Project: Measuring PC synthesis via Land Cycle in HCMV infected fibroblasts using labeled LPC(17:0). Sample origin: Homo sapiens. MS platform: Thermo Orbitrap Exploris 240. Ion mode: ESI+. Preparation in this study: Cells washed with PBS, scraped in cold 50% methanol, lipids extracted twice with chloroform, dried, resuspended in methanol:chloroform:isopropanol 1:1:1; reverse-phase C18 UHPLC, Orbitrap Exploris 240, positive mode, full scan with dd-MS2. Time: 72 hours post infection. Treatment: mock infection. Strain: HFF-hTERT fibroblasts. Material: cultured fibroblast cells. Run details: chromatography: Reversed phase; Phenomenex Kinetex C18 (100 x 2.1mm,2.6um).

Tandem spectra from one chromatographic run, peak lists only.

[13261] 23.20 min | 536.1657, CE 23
{"data": [[89.9641, 20.5], [281.0512, 38.3], [283.0292, 20.7], [299.0615, 100.0], [415.0372, 37.4], [532.0866, 21.4]]}

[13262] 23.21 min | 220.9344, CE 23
{"data": [[90.9765, 100.0], [165.0554, 20.4], [203.2098, 15.4]]}

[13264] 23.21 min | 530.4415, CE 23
{"data": [[61.9331, 86.1], [91.8796, 85.7], [142.1418, 77.4], [144.9628, 77.8], [154.1033, 77.2], [317.6597, 100.0]]}

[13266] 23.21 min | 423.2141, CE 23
{"data": [[88.9626, 8.7], [148.8254, 7.7], [277.1015, 9.3], [301.0917, 8.0], [423.2143, 100.0]]}

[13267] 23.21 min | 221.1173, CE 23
{"data": [[66.9214, 9.0], [90.9766, 56.1], [90.9798, 9.4], [90.9840, 8.0], [168.0850, 8.6], [221.1171, 100.0]]}

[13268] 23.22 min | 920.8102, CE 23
{"data": [[281.2527, 84.4], [349.0303, 85.5], [422.3013, 84.2], [445.7643, 80.8], [454.1626, 91.3], [538.8242, 87.5], [622.1467, 100.0], [707.7408, 82.2], [876.4554, 86.6]]}

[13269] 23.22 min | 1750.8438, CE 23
{"data": [[163.3394, 78.0], [246.7517, 86.4], [288.0695, 96.2], [310.2476, 93.0], [381.0468, 80.0], [418.4565, 77.4], [559.5115, 87.9], [576.5540, 82.3], [688.6999, 100.0], [709.2877, 96.6], [733.8267, 81.7], [800.3690, 84.9]]}

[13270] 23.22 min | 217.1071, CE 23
{"data": [[50.8958, 23.9], [71.9490, 20.9], [119.8899, 29.3], [155.0697, 29.8], [202.0656, 37.9], [217.1064, 100.0]]}

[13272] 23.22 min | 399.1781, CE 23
{"data": [[61.9887, 2.0], [69.0668, 2.0], [93.9710, 1.8], [380.7527, 2.2], [399.1777, 100.0]]}

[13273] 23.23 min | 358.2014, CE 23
{"data": [[129.9539, 99.2], [147.8624, 98.2], [190.1058, 86.4], [226.2332, 100.0]]}

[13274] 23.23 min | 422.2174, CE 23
{"data": [[61.9366, 72.4], [71.9479, 81.2], [97.9014, 78.5], [101.0738, 81.4], [115.1355, 79.5], [132.0199, 69.0], [136.1322, 82.2], [138.0988, 77.7], [316.3135, 100.0], [378.8031, 80.9]]}

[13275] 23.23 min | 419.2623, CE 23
{"data": [[77.9089, 73.2], [91.9851, 87.3], [99.0133, 82.2], [117.8523, 100.0], [177.0129, 76.2], [202.7881, 75.4], [301.0935, 86.6]]}

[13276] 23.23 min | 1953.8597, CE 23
{"data": [[213.6908, 73.3], [214.4727, 73.3], [216.8767, 84.6], [228.8795, 100.0], [264.8079, 93.7], [306.7483, 86.6], [322.3755, 78.5]]}

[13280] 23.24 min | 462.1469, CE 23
{"data": [[70.9727, 57.3], [139.9658, 57.4], [202.0655, 100.0], [250.8156, 60.0]]}

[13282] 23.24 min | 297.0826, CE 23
{"data": [[54.0134, 89.5], [89.0770, 94.0], [182.8415, 91.7], [295.1072, 100.0]]}

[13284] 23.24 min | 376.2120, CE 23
{"data": [[54.0330, 100.0], [73.8878, 93.8], [82.1096, 94.2], [109.8967, 91.8]]}

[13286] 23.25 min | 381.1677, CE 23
{"data": [[195.1175, 5.7], [239.0035, 5.2], [367.0710, 6.0], [381.1670, 100.0]]}

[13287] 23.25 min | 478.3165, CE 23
{"data": [[59.4214, 100.0], [79.8211, 89.5], [80.6503, 90.2], [80.9729, 96.4], [81.8110, 98.3], [81.8604, 93.5], [86.7561, 93.4], [107.3571, 86.3], [137.0583, 94.4], [268.5337, 100.0], [329.1533, 81.2], [382.5538, 90.9]]}

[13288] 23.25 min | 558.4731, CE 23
{"data": [[73.2370, 99.5], [91.3023, 85.2], [91.6638, 88.9], [92.8451, 95.9], [104.4273, 96.9], [176.5492, 96.0], [186.4469, 100.0], [216.7331, 97.8], [238.9084, 85.4], [294.4933, 82.7], [316.0423, 84.4], [329.1964, 83.4]]}

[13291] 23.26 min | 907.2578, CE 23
{"data": [[97.9146, 82.9], [107.9670, 100.0], [228.7640, 94.7], [268.2026, 80.6]]}

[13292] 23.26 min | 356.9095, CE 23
{"data": [[51.0129, 98.4], [171.1660, 85.6], [238.2339, 89.2], [321.9814, 100.0], [339.2337, 98.9], [352.7729, 94.8]]}

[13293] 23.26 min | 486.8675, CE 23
{"data": [[73.1379, 96.0], [85.3365, 96.4], [127.6935, 80.0], [142.2155, 82.2], [171.2508, 81.7], [281.7923, 100.0], [390.1295, 91.5], [420.3868, 79.9]]}

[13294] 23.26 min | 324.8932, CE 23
{"data": [[56.0101, 94.3], [56.2292, 94.0], [65.1853, 91.2], [79.1131, 96.1], [103.7536, 99.2], [228.0406, 100.0]]}

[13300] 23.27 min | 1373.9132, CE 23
{"data": [[160.8224, 92.4], [166.9394, 91.2], [283.0048, 94.3], [1002.3914, 92.5], [1004.0245, 100.0]]}

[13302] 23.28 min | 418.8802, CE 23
{"data": [[56.9179, 86.3], [88.0928, 90.5], [98.0859, 97.2], [174.2246, 100.0], [242.9838, 87.1]]}

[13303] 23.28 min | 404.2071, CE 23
{"data": [[50.2414, 76.6], [55.2629, 96.3], [67.1944, 87.7], [82.8415, 90.4], [84.3134, 95.2], [88.3556, 87.5], [148.9899, 90.0], [157.7180, 93.6], [209.7991, 86.0], [372.4298, 100.0]]}

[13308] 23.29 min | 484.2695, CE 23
{"data": [[55.9830, 82.5], [139.8545, 100.0], [208.2637, 92.2], [298.1284, 87.3], [363.1530, 88.6]]}

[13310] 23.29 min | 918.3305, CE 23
{"data": [[153.8242, 82.8], [348.9677, 90.9], [419.0493, 88.7], [444.2971, 99.5], [746.3898, 100.0], [764.7646, 86.6]]}

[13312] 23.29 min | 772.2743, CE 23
{"data": [[115.8990, 88.8], [214.8545, 80.1], [365.2929, 94.7], [510.5243, 100.0], [582.6015, 94.2]]}

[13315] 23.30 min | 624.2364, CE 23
{"data": [[79.0932, 78.5], [80.0893, 75.7], [82.0305, 84.9], [117.1175, 72.8], [121.8405, 81.6], [184.0704, 81.8], [197.1353, 86.7], [261.7715, 75.0], [303.9469, 100.0], [465.7596, 78.7], [555.7402, 81.8]]}

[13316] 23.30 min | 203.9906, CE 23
{"data": [[59.0138, 17.4], [63.9416, 19.3], [203.9904, 100.0]]}

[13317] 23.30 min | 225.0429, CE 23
{"data": [[65.8902, 25.4], [71.9432, 22.2], [76.8886, 21.2], [147.0849, 26.8], [163.0115, 23.6], [188.1832, 24.5], [225.0431, 100.0]]}

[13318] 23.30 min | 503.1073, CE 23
{"data": [[55.0549, 19.0], [95.0532, 19.8], [211.1461, 21.5], [239.0948, 27.9], [281.0511, 31.3], [299.0612, 100.0], [319.1411, 21.6], [359.0297, 24.7], [415.0367, 69.2], [444.5188, 20.6]]}

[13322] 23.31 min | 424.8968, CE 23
{"data": [[75.0362, 76.2], [78.0095, 84.4], [136.0067, 87.3], [239.7785, 100.0]]}

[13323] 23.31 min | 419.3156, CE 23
{"data": [[68.8836, 100.0], [95.0392, 80.7], [104.9048, 93.8], [112.8796, 92.8], [154.9216, 90.9], [329.1899, 87.3], [350.8932, 95.7]]}

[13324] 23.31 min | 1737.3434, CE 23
{"data": [[178.3127, 76.4], [234.3999, 87.5], [349.3813, 75.5], [384.2859, 97.8], [388.4370, 78.5], [395.6554, 96.2], [665.7607, 100.0], [811.4824, 79.6]]}

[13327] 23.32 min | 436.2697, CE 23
{"data": [[54.3055, 91.0], [54.4391, 100.0], [84.9703, 78.5], [144.8019, 93.7], [199.4739, 92.7], [247.9045, 88.7], [296.5939, 92.4]]}

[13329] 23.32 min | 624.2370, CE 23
{"data": [[72.8868, 86.5], [197.1572, 77.5], [266.0540, 81.1], [333.2604, 89.4], [343.1251, 100.0], [403.6547, 81.5], [461.1763, 87.3]]}

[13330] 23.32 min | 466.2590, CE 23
{"data": [[52.8300, 100.0], [68.3541, 89.7], [68.4895, 81.4], [131.9891, 99.7], [135.9488, 99.7], [250.2890, 96.0]]}

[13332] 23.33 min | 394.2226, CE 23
{"data": [[53.9760, 94.4], [82.0411, 100.0], [87.9256, 98.7], [106.9794, 81.5], [151.8526, 94.6], [207.2210, 93.0], [304.6898, 91.6], [315.6783, 98.8], [354.0894, 98.4]]}

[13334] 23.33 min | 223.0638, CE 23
{"data": [[78.9012, 17.0], [86.1008, 17.0], [122.0593, 15.8], [179.1608, 19.3], [223.0635, 100.0]]}

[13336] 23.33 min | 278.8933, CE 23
{"data": [[56.0746, 100.0], [191.0092, 98.2]]}

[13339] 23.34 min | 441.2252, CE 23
{"data": [[53.9489, 3.6], [103.0257, 3.4], [119.8684, 4.2], [441.2244, 100.0]]}

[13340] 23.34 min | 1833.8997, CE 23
{"data": [[150.2982, 92.3], [160.1154, 81.9], [195.9808, 100.0], [218.4491, 82.0], [352.7069, 87.0], [382.6023, 73.3], [617.3958, 87.7], [850.9444, 82.0], [1494.2687, 79.7], [1595.7710, 85.7]]}

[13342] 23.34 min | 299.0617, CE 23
{"data": [[54.8419, 82.9], [55.2706, 92.5], [56.5419, 89.7], [62.4506, 86.9], [63.7422, 86.8], [82.6947, 100.0], [86.7279, 94.1], [87.5401, 89.0], [102.3829, 99.8], [141.2937, 93.9], [192.4674, 85.1], [204.9021, 77.8], [220.5364, 89.8], [239.3744, 86.4]]}

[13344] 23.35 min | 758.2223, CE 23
{"data": [[149.0450, 11.1], [167.0559, 13.2], [202.0888, 10.2], [221.0849, 16.6], [225.0434, 17.6], [239.0953, 24.3], [281.0508, 31.6], [295.1031, 12.4], [299.0618, 100.0], [355.0703, 44.0], [359.0287, 42.4], [415.0371, 45.3], [429.0885, 69.5], [503.1072, 57.9]]}

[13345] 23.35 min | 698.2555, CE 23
{"data": [[80.9480, 72.7], [140.0793, 64.8], [168.1152, 63.0], [207.8997, 58.4], [225.0418, 78.3], [239.0955, 100.0], [243.8662, 59.1], [295.1035, 85.7], [336.7989, 60.5], [376.9806, 60.8], [390.7415, 62.5]]}

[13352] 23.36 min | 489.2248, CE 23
{"data": [[66.0948, 7.6], [135.8481, 10.1], [168.1127, 7.0], [202.0657, 10.2], [206.9190, 8.7], [230.1498, 8.5], [418.9941, 9.9], [421.0480, 8.6], [489.2256, 100.0]]}

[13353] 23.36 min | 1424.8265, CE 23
{"data": [[168.9912, 83.6], [205.0276, 88.3], [375.6586, 84.3], [388.9706, 79.9], [433.4113, 89.1], [482.1602, 92.3], [734.4237, 94.6], [871.2300, 100.0], [896.9808, 99.3], [937.3055, 87.6]]}

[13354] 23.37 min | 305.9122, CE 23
{"data": [[56.0190, 97.6], [95.0395, 100.0], [100.9772, 97.7], [103.9190, 84.0], [262.2628, 90.4], [274.8336, 94.1]]}

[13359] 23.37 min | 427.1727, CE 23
{"data": [[52.9577, 21.1], [157.8557, 17.7], [202.0889, 33.8], [336.2081, 17.8], [387.6794, 19.1], [427.1724, 100.0]]}

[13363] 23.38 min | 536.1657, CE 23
{"data": [[207.0799, 42.4], [281.0518, 55.9], [299.0610, 100.0], [415.0368, 60.0], [503.1082, 44.3]]}

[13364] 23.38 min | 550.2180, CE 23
{"data": [[98.0977, 83.3], [107.0400, 99.8], [148.8268, 100.0], [221.8484, 91.2], [266.1659, 89.0], [348.9358, 84.2], [535.4101, 86.3]]}

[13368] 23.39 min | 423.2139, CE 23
{"data": [[88.9051, 7.7], [127.8972, 8.0], [202.0656, 14.6], [423.2144, 100.0]]}

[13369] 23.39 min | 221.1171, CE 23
{"data": [[57.0375, 8.5], [73.0534, 7.6], [84.9872, 7.8], [88.0909, 8.1], [90.9766, 51.5], [117.0963, 7.9], [151.9404, 8.2], [209.1231, 8.0], [221.1171, 100.0]]}

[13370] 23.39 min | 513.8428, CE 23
{"data": [[64.9892, 78.5], [70.8974, 83.4], [134.1650, 88.3], [151.1086, 89.2], [249.2115, 85.5], [272.8235, 87.8], [331.1914, 100.0]]}

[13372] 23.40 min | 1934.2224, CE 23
{"data": [[237.5133, 75.7], [290.7278, 71.8], [308.3507, 78.9], [500.5882, 98.4], [588.5215, 81.8], [1194.1454, 100.0], [1384.7654, 98.9]]}

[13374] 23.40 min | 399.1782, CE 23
{"data": [[54.0697, 2.2], [139.1361, 2.4], [155.8356, 2.1], [282.9934, 2.3], [360.8921, 2.3], [399.1776, 100.0]]}

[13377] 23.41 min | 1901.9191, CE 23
{"data": [[162.7994, 91.4], [176.2510, 79.1], [195.3084, 88.6], [226.3968, 100.0], [307.9692, 81.1], [337.1151, 89.6], [377.4102, 77.9], [433.6115, 78.9], [437.9679, 76.4], [461.9559, 75.6], [1554.0603, 88.6], [1813.3049, 87.9]]}

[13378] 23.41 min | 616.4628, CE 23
{"data": [[92.9442, 96.6], [97.9239, 82.9], [128.9498, 94.9], [234.9462, 100.0]]}

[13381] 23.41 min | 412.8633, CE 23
{"data": [[139.8226, 52.9], [200.9897, 50.6], [202.0656, 100.0], [281.0170, 56.3], [327.8495, 58.2], [341.2475, 51.3]]}

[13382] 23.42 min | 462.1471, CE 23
{"data": [[101.9315, 82.9], [104.0823, 96.0], [142.8643, 100.0], [183.2364, 80.2], [250.1164, 90.5], [331.1797, 99.2]]}

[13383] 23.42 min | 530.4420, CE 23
{"data": [[81.9187, 97.5], [91.9109, 79.4], [103.1301, 86.1], [104.0562, 91.6], [168.9104, 100.0], [224.1634, 80.7], [280.8049, 92.2], [307.9575, 80.7], [330.2965, 74.4], [377.9626, 77.0]]}

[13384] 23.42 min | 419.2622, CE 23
{"data": [[119.2675, 92.3], [234.6521, 91.3], [365.9900, 100.0]]}

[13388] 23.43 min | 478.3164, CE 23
{"data": [[114.8419, 94.4], [134.8533, 100.0], [213.9622, 89.3], [384.2296, 89.0]]}

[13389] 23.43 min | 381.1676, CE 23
{"data": [[64.0906, 5.6], [112.8783, 6.6], [372.6989, 5.9], [381.1670, 100.0]]}

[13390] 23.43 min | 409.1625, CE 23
{"data": [[226.8997, 20.4], [275.1553, 25.6], [331.8553, 20.9], [409.1615, 100.0]]}

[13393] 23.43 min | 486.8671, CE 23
{"data": [[69.6893, 89.6], [87.7078, 100.0], [103.8817, 91.7], [108.4459, 90.8], [133.0440, 81.1], [163.5056, 98.8]]}

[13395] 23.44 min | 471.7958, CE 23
{"data": [[61.0204, 90.0], [87.9834, 100.0], [323.2255, 91.3], [366.0157, 99.7]]}

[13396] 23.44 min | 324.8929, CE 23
{"data": [[50.0833, 80.7], [70.6020, 82.5], [77.7084, 100.0], [95.2120, 97.3], [103.3904, 84.1], [127.9811, 89.2], [147.7974, 85.4], [167.5111, 78.7], [256.5834, 89.4]]}

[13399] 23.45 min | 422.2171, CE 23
{"data": [[143.0742, 79.5], [146.1261, 100.0], [203.8509, 80.5], [228.2560, 72.6], [246.0365, 67.9], [372.3137, 74.0]]}

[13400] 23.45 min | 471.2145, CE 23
{"data": [[50.4877, 53.3], [53.2301, 47.7], [73.9096, 53.0], [80.7528, 56.1], [86.3498, 49.4], [89.1720, 46.4], [92.4245, 46.8], [112.4297, 49.5], [132.3648, 49.4], [202.0657, 93.5], [471.2151, 100.0]]}

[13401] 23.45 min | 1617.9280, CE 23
{"data": [[253.3580, 100.0], [429.4406, 88.1]]}

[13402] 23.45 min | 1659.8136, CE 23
{"data": [[165.4196, 81.4], [166.7235, 73.5], [214.3278, 76.8], [235.8604, 76.1], [237.5880, 70.6], [293.5491, 69.9], [365.4480, 73.9], [416.7157, 78.8], [538.2415, 100.0], [1381.5703, 83.7], [1399.9150, 78.7], [1420.8306, 76.0], [1430.1432, 72.9]]}

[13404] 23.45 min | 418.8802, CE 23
{"data": [[90.9768, 65.6], [93.1122, 60.3], [109.9923, 61.1], [282.9046, 69.6], [323.3888, 80.2], [350.8930, 100.0]]}

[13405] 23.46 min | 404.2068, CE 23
{"data": [[63.0822, 78.7], [123.0466, 86.3], [147.9211, 84.0], [157.9196, 100.0]]}

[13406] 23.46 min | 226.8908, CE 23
{"data": [[52.3125, 50.3], [63.6082, 49.3], [102.3131, 51.5], [134.2006, 49.6], [159.4454, 43.0], [200.1171, 49.3], [202.3116, 44.1], [226.8905, 100.0]]}

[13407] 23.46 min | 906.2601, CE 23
{"data": [[128.1058, 48.5], [176.9496, 57.4], [202.0889, 100.0], [216.7672, 58.7], [386.3227, 70.6], [400.6699, 62.9], [473.3902, 51.3]]}

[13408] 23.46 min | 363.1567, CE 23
{"data": [[92.0745, 15.1], [222.2228, 15.8], [233.0549, 49.2], [288.7688, 15.3], [363.1568, 100.0]]}

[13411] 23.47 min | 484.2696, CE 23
{"data": [[64.9530, 65.0], [102.9291, 63.3], [233.7913, 58.2], [392.0047, 64.9], [484.2737, 100.0]]}

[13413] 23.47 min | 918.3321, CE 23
{"data": [[191.8741, 75.7], [228.9387, 100.0], [266.8658, 81.1], [325.1131, 99.8], [665.1896, 95.8], [861.2117, 85.0]]}

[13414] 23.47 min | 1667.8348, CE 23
{"data": [[178.1971, 81.0], [229.4460, 91.7], [350.2709, 88.0], [477.7036, 99.4], [607.6622, 87.5], [834.7164, 84.9], [1481.4462, 100.0], [1609.5995, 97.8]]}

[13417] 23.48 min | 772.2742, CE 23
{"data": [[80.9481, 86.9], [87.1081, 74.1], [216.2432, 77.3], [307.9859, 88.5], [351.3895, 100.0]]}

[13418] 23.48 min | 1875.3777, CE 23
{"data": [[165.7227, 68.0], [216.7498, 73.3], [287.3839, 81.4], [1184.1838, 100.0]]}

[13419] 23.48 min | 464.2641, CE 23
{"data": [[79.9643, 98.1], [103.8930, 88.2], [107.1057, 80.9], [355.7071, 93.3], [392.3864, 90.8], [395.9553, 100.0]]}

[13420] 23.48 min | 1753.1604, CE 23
{"data": [[209.6310, 87.8], [572.1013, 95.0], [780.0345, 100.0]]}

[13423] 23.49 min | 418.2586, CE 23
{"data": [[50.6683, 76.3], [50.7244, 100.0], [59.4317, 82.1], [112.4721, 83.1], [155.4311, 75.9], [269.5779, 82.4], [348.2325, 74.5]]}

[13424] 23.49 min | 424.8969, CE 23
{"data": [[50.9018, 87.0], [75.9096, 84.5], [82.8747, 95.2], [175.1352, 83.8], [212.1065, 100.0], [231.1245, 97.3]]}

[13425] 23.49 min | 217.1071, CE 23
{"data": [[88.0674, 20.0], [179.1245, 18.7], [183.8860, 16.7], [217.1065, 100.0]]}

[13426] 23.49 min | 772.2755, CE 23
{"data": [[107.9670, 100.0], [108.9409, 64.4], [239.0950, 79.3], [308.8315, 69.4], [545.6550, 63.0], [742.8043, 97.2]]}

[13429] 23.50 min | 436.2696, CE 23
{"data": [[125.8603, 75.0], [135.8369, 92.1], [145.9519, 81.6], [264.0387, 84.0], [329.3068, 100.0]]}
